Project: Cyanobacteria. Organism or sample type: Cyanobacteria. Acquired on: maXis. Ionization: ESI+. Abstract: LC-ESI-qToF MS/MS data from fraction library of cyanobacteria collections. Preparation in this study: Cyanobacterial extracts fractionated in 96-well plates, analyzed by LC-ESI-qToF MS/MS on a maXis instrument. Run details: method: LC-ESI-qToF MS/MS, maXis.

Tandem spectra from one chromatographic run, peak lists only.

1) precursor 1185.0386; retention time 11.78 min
158.965;7
209.033;7
226.952;14
336.926;7
430.910;12
498.940;8
510.963;6
515.888;6
522.596;100
523.603;45
524.600;9
771.042;7
838.842;10
915.843;10
1025.374;7
1130.433;7
1153.725;7
1185.052;8

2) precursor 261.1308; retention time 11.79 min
127.022;5
227.134;5
247.904;5
250.868;9
258.279;6
259.116;9
259.153;5
261.131;100

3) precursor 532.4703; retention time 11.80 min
55.890;20
144.001;22
158.962;32
218.975;22
220.261;20
226.952;100
262.851;19
268.319;24
294.946;23
363.162;20
363.796;20
412.935;21
423.824;23
463.274;44
529.326;21
529.557;23
530.523;38
532.471;84

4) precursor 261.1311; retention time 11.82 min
164.011;4
190.976;4
224.148;4
247.087;6
259.109;5
259.150;8
259.280;11
261.131;100

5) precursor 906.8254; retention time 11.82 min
158.963;26
198.206;10
200.953;10
226.951;100
249.122;10
294.939;18
361.730;11
362.932;10
430.917;22
498.909;10
560.993;10
566.887;34
634.881;29
702.862;12
770.842;18
903.554;20
904.506;10
904.559;18

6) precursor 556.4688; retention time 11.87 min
226.953;2
352.807;2
388.861;3
420.884;3
422.893;2
483.556;2
508.542;12
509.545;4
509.722;2
536.541;4
537.546;2
553.385;3
553.609;4
553.884;4
554.373;5
554.554;5
554.878;6
556.470;100

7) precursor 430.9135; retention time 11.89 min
77.096;6
116.050;5
149.016;4
158.964;14
165.091;6
167.033;6
170.185;4
226.952;100
252.867;5
278.033;5
294.950;5
311.293;7
320.854;6
346.154;5
362.940;13
415.248;4
428.310;4
429.311;11

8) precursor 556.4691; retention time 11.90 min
230.920;5
235.137;7
256.264;6
282.963;6
283.324;6
312.335;6
404.922;6
420.881;7
420.924;6
451.239;6
468.269;5
508.544;27
509.546;23
554.361;9
554.464;5
554.544;5
554.865;11
556.470;100

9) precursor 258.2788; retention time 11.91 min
135.055;30
146.072;34
159.074;37
177.112;35
185.082;34
188.982;35
190.894;29
193.003;38
213.884;31
256.299;50
258.281;100

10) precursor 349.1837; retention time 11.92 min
143.176;7
146.137;6
151.098;8
167.002;9
213.134;7
218.183;7
228.234;6
234.198;6
273.143;7
284.823;9
291.996;8
347.130;8
347.174;8
349.184;100

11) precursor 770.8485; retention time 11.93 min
158.963;29
226.952;100
228.134;11
260.189;10
281.157;10
294.937;14
362.927;26
430.912;55
469.927;17
498.906;32
566.888;21
624.186;10
634.884;13
635.886;16
702.841;10
702.878;9
767.625;20
768.270;9

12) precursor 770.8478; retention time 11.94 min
108.081;9
125.014;8
158.962;25
226.951;100
293.119;7
294.940;10
336.850;7
362.928;37
363.921;8
430.913;30
431.931;7
498.898;41
566.886;25
567.902;10
634.873;16
683.910;8
702.854;16
768.624;7
